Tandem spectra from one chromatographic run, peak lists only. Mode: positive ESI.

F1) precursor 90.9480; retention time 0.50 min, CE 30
> 50 %: 72.082	72.938
20–50 %: 55.935	90.948
5–20 %: 60.045

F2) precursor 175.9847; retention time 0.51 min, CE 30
> 50 %: 88.022	130.033
5–20 %: 114.957	115.964	116.971	117.980	131.036	132.967
≤ 5 %: 89.026	143.959	161.009	161.969

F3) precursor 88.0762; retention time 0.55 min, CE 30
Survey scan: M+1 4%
> 50 %: 88.076
20–50 %: 70.066
≤ 5 %: 56.050	72.045	72.999

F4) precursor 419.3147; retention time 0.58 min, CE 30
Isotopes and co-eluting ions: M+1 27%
> 50 %: 71.086	149.023
20–50 %: 57.071	85.102
≤ 5 %: 167.033

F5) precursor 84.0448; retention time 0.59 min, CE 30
> 50 %: 84.045
5–20 %: 56.050
≤ 5 %: 55.055	57.034	71.952

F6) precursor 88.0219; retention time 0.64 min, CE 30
> 50 %: 70.066
5–20 %: 72.999
≤ 5 %: 56.051	69.071

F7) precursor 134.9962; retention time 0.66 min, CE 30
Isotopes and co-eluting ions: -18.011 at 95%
> 50 %: 55.935	84.961	107.050
20–50 %: 72.938	90.949	91.054	95.050	104.949

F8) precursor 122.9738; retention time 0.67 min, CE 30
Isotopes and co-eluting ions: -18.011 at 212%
> 50 %: 79.055	80.050	81.071	90.904	95.049
20–50 %: 67.055	100.934	101.919

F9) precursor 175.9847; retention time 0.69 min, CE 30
> 50 %: 88.022	130.033
5–20 %: 114.957	115.964	116.973	117.980	132.967
≤ 5 %: 89.025	131.036	143.959	161.008	161.969

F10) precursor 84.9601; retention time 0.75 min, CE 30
> 50 %: 56.050	84.960
5–20 %: 56.966	67.055	71.952

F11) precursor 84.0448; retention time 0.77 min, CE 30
> 50 %: 84.045
20–50 %: 56.050
≤ 5 %: 55.055	57.035	71.952

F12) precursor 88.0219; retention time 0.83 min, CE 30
> 50 %: 70.066
5–20 %: 72.999
≤ 5 %: 69.071

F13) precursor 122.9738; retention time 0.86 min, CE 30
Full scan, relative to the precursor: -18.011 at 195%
> 50 %: 79.055	81.071	90.904	95.049	96.045
20–50 %: 51.061	67.055	80.050	93.947

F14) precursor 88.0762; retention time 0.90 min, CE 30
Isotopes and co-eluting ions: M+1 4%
> 50 %: 88.076
20–50 %: 70.066
≤ 5 %: 56.051	69.071	72.045	72.999

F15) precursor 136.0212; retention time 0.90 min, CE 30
> 50 %: 136.022
5–20 %: 55.935	90.948	91.055	107.050
≤ 5 %: 57.896	60.939	72.938	73.086	84.961	87.078	108.959	128.049

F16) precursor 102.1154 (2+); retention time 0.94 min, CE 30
> 50 %: 71.074
20–50 %: 57.058	58.066	72.082	85.089	112.113
5–20 %: 71.575	84.081	84.961
≤ 5 %: 70.066	74.097	85.591	129.139

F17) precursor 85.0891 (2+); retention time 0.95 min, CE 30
> 50 %: 57.058	71.074
20–50 %: 56.050	70.066	112.112
5–20 %: 55.055	58.066	71.575
≤ 5 %: 57.560	67.055	70.375	71.952	72.082

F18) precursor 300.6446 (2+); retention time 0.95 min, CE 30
> 50 %: 176.092	263.146	425.200
20–50 %: 74.061	86.061	407.191
5–20 %: 57.071	71.086	75.027	77.006	85.102	98.061	110.060	117.074	158.081	246.120	264.150	426.201

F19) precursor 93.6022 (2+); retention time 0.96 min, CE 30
> 50 %: 57.058	71.074
20–50 %: 72.082	112.113
5–20 %: 58.066	70.066	71.575	84.081	85.089
≤ 5 %: 56.050	57.560

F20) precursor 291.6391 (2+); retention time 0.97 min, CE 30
> 50 %: 176.091	263.146	407.191
20–50 %: 74.061	86.061	256.135
5–20 %: 70.066	70.765	98.061	110.060	140.070	158.082	199.077	221.124	246.120	365.169	390.163	408.191

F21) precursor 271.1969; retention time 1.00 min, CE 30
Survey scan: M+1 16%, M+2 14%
> 50 %: 271.197
5–20 %: 243.203
≤ 5 %: 84.960	189.157	201.155	224.161	241.186	244.206	258.926

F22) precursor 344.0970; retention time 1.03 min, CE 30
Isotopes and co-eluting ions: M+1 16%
> 50 %: 214.139
20–50 %: 216.951
5–20 %: 215.142	230.118	234.961	263.146
≤ 5 %: 176.092	258.962	297.215	298.909

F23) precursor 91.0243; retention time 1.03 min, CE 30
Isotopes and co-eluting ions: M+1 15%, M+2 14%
> 50 %: 72.082	73.085
20–50 %: 72.938
5–20 %: 70.998	89.010

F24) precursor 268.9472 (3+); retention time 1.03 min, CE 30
> 50 %: 136.062
20–50 %: 240.952	258.962
5–20 %: 57.071	69.071	71.086	83.086	85.102	97.102	111.117	137.066	236.920	254.931	259.965	276.977
≤ 5 %: 95.085	105.034	241.955

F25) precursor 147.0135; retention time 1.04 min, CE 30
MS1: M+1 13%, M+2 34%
> 50 %: 72.082
20–50 %: 112.112	129.138
5–20 %: 73.085	75.092
≤ 5 %: 143.915

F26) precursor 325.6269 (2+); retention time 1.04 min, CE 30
> 50 %: 263.146	371.152
20–50 %: 74.061	98.061	176.092	179.587	186.081	188.962	195.086
5–20 %: 72.833	80.948	173.073	185.074	206.076	258.083	273.752	303.129	333.151

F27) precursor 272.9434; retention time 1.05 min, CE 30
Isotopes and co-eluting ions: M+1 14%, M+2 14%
> 50 %: 90.978
≤ 5 %: 204.958

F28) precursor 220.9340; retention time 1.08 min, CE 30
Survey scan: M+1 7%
> 50 %: 90.977

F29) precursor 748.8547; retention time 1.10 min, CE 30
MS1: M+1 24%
> 50 %: 90.977	158.964	226.953	272.946
5–20 %: 204.956	273.946	340.932
≤ 5 %: 106.950	476.782

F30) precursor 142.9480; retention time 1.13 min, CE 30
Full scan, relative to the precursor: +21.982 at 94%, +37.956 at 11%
> 50 %: 52.686	107.764	124.938	142.949
20–50 %: 72.841	109.801	138.064

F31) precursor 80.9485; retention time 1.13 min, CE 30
> 50 %: 80.948
≤ 5 %: 50.279	51.937	62.473	72.422

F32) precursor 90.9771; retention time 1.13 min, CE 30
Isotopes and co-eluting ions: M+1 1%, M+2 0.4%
> 50 %: 72.446	81.618

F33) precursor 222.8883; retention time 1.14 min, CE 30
> 50 %: 164.930
5–20 %: 96.922

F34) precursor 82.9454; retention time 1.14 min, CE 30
> 50 %: 82.946
≤ 5 %: 71.144

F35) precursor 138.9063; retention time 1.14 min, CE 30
> 50 %: 80.948

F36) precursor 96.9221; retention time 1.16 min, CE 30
> 50 %: 96.922
5–20 %: 71.239
≤ 5 %: 61.252	76.226	78.129

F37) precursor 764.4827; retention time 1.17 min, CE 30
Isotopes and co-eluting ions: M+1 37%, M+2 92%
> 50 %: 80.948	96.922	112.896
20–50 %: 82.945	98.919	114.894	302.829	304.829	318.804	320.799	376.764	378.761	494.677
5–20 %: 270.799	296.822	360.787	436.715	476.703

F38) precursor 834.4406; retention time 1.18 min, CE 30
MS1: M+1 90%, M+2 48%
> 50 %: 80.948	96.922	112.896
20–50 %: 82.946	98.919	114.894	191.041
5–20 %: 270.799	271.965	272.792	288.769	302.828	304.828	360.789	362.786	420.745	446.768	504.720

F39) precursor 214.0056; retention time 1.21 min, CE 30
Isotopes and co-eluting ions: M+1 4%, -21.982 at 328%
> 50 %: 214.006
≤ 5 %: 80.949	96.922	98.919	124.937	141.001	158.027	159.995	195.996

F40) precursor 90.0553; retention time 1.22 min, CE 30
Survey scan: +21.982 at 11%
> 50 %: 72.082	90.056
5–20 %: 61.029	76.933

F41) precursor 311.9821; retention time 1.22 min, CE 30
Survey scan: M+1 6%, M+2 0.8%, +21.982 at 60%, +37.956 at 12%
> 50 %: 164.930
20–50 %: 214.006
5–20 %: 191.041	192.024

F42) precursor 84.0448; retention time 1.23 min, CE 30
> 50 %: 84.045
20–50 %: 56.050
≤ 5 %: 57.035

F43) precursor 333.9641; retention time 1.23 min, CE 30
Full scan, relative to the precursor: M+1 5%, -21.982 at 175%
> 50 %: 164.930	214.006
5–20 %: 315.956	333.965
≤ 5 %: 142.949	215.010

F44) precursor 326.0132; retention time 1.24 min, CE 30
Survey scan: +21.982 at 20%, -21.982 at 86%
> 50 %: 206.057
20–50 %: 146.982
5–20 %: 98.985	142.949	164.030	168.964
≤ 5 %: 86.097	104.108	156.065	180.904	207.059	228.037

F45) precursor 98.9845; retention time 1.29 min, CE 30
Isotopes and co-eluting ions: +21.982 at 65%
> 50 %: 98.985
≤ 5 %: 80.975

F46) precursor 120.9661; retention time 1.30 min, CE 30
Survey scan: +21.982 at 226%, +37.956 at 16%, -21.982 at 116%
> 50 %: 74.061
20–50 %: 56.050
5–20 %: 81.046	102.055

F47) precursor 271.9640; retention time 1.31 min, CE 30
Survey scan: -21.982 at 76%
> 50 %: 214.006
5–20 %: 96.922	98.919	164.930
≤ 5 %: 271.965

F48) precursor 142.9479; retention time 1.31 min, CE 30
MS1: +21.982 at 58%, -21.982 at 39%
> 50 %: 124.938
5–20 %: 60.941	75.892

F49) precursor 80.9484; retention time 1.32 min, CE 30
> 50 %: 80.948
≤ 5 %: 53.039	63.007	65.994	67.925	79.055

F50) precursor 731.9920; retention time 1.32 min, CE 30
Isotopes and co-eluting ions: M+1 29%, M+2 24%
> 50 %: 492.940
20–50 %: 266.878	338.899	368.011	380.910	470.960	631.032	696.021
5–20 %: 164.930	308.891	358.930	447.970	449.931	469.962	519.996	541.984	562.002	674.042

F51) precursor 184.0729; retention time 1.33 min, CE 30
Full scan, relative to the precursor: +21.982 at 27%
> 50 %: 184.072
20–50 %: 86.097
5–20 %: 60.082	125.000
≤ 5 %: 166.049

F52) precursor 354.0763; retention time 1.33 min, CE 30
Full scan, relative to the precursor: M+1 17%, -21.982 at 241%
> 50 %: 132.988	180.904	192.023
20–50 %: 160.035	164.930	244.079	266.878	354.077
5–20 %: 80.948	104.108	104.993	191.041	216.024	226.070	260.846	264.047	295.055	336.065

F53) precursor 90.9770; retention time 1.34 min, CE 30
> 50 %: 72.082
20–50 %: 55.055	73.066
5–20 %: 70.066	72.938

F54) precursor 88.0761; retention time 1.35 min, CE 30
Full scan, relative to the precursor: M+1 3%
> 50 %: 88.076
20–50 %: 70.066
≤ 5 %: 56.050	58.066	58.996	60.045	68.050	69.071	72.045	72.999

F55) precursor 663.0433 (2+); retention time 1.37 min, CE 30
> 50 %: 448.972
20–50 %: 470.961	674.039
5–20 %: 142.949	222.914	244.898	266.878	328.015	328.890	336.950	346.902	350.996	358.930	369.004	447.980	562.003	617.918	675.031

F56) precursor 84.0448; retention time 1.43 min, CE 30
> 50 %: 84.045
20–50 %: 56.050
≤ 5 %: 55.055	57.035

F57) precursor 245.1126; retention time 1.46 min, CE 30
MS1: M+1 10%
> 50 %: 70.066
20–50 %: 112.051	245.113
≤ 5 %: 113.055	148.060

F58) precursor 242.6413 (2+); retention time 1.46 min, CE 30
> 50 %: 88.040	134.046	153.613	185.129	242.642
20–50 %: 84.081	197.644	234.129	240.170	306.216	334.214	351.239	369.247
5–20 %: 116.034	176.123	196.108	233.637	370.252

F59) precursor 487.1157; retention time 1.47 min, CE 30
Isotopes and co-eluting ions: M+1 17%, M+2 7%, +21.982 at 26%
> 50 %: 152.038	179.049	222.915
20–50 %: 233.059	308.090
5–20 %: 76.022	162.022	189.033	318.934	336.944	340.062
≤ 5 %: 112.051	124.937	142.949	174.039	204.903

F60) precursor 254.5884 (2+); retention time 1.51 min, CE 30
> 50 %: 84.045	130.050	156.065
20–50 %: 179.049	233.059
5–20 %: 76.022	80.948	110.060	128.071	157.068	161.097	162.022	171.560	173.092	232.074	298.087	308.090	344.089

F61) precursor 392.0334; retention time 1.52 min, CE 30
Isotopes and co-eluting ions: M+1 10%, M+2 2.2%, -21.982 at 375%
> 50 %: 124.938
20–50 %: 374.023	392.033
5–20 %: 142.948	256.981	290.085

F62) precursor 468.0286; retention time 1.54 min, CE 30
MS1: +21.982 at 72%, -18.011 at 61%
> 50 %: 158.044	370.056
20–50 %: 119.010	120.966	234.998	250.094
5–20 %: 134.028	136.062	200.933	237.037	272.076
≤ 5 %: 159.047	174.038	371.057

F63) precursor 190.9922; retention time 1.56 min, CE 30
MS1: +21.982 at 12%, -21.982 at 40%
> 50 %: 146.027	190.993
20–50 %: 57.071	62.983	88.040	93.038
5–20 %: 59.050	95.017	100.022	105.001	127.095	130.050	131.055	135.084	147.003	177.956
≤ 5 %: 75.026	117.073

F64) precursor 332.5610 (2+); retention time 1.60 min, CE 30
> 50 %: 123.056	136.062
5–20 %: 97.029	124.059	348.069	428.040
≤ 5 %: 137.067	232.083

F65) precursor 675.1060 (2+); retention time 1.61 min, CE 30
> 50 %: 136.062	428.033	450.019
20–50 %: 200.933	232.084	250.094	296.953	314.962
5–20 %: 97.029	216.988	348.069	429.043	451.026	524.057	546.039	564.055
≤ 5 %: 444.093	542.065

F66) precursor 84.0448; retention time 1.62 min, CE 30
> 50 %: 84.045
20–50 %: 56.050
≤ 5 %: 55.055

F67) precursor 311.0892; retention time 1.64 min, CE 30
> 50 %: 78.018	164.017
20–50 %: 76.022	84.045	130.050	181.042
5–20 %: 60.991	118.013	144.028	146.007	162.022	163.025	165.020	172.023	179.048	182.048	235.053	247.053

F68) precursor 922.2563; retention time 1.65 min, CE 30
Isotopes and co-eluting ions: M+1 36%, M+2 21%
> 50 %: 179.049	308.090
20–50 %: 233.059
5–20 %: 76.022	162.022	309.092

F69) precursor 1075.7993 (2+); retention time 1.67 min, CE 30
> 50 %: 308.089
20–50 %: 179.049
5–20 %: 162.022	233.059	309.092
≤ 5 %: 310.088

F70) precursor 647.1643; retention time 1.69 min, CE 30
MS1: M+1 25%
> 50 %: 179.049
20–50 %: 76.022	162.022	233.059	308.089
5–20 %: 130.050	131.045	180.051	181.045	193.027	211.037	256.092	265.051	309.092	322.074
≤ 5 %: 234.062	245.058	340.080

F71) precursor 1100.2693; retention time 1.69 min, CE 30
> 50 %: 179.049	308.090	428.034
20–50 %: 136.062	162.022	233.060	330.075	524.059	542.068
5–20 %: 76.022	180.051	232.084	309.092	331.078	332.069	352.058	354.052	525.060

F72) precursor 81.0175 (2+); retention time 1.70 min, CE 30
> 50 %: 65.995	81.018
5–20 %: 62.015	63.007	63.998	65.002
≤ 5 %: 53.039

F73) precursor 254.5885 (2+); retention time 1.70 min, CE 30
> 50 %: 84.045	130.051	156.065
20–50 %: 110.061	179.049	233.059
5–20 %: 76.022	157.070	161.096	162.022	171.559	173.092	184.060	189.032	232.074	291.066	308.088	344.094

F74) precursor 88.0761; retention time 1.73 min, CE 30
> 50 %: 88.076
20–50 %: 70.066
≤ 5 %: 69.071	72.045	72.999

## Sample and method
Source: Homo sapiens
Instrument: Agilent 6545 QTOF
This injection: extract: 80% methanol; genotype: control (empty vector); material: breast cancer cells; strain: MDA-MB-231; chromatography: Reversed phase; Agilent InfityLab Poroshell 120 SB-C18 (100 x 2.1mm, 2.7um)
Data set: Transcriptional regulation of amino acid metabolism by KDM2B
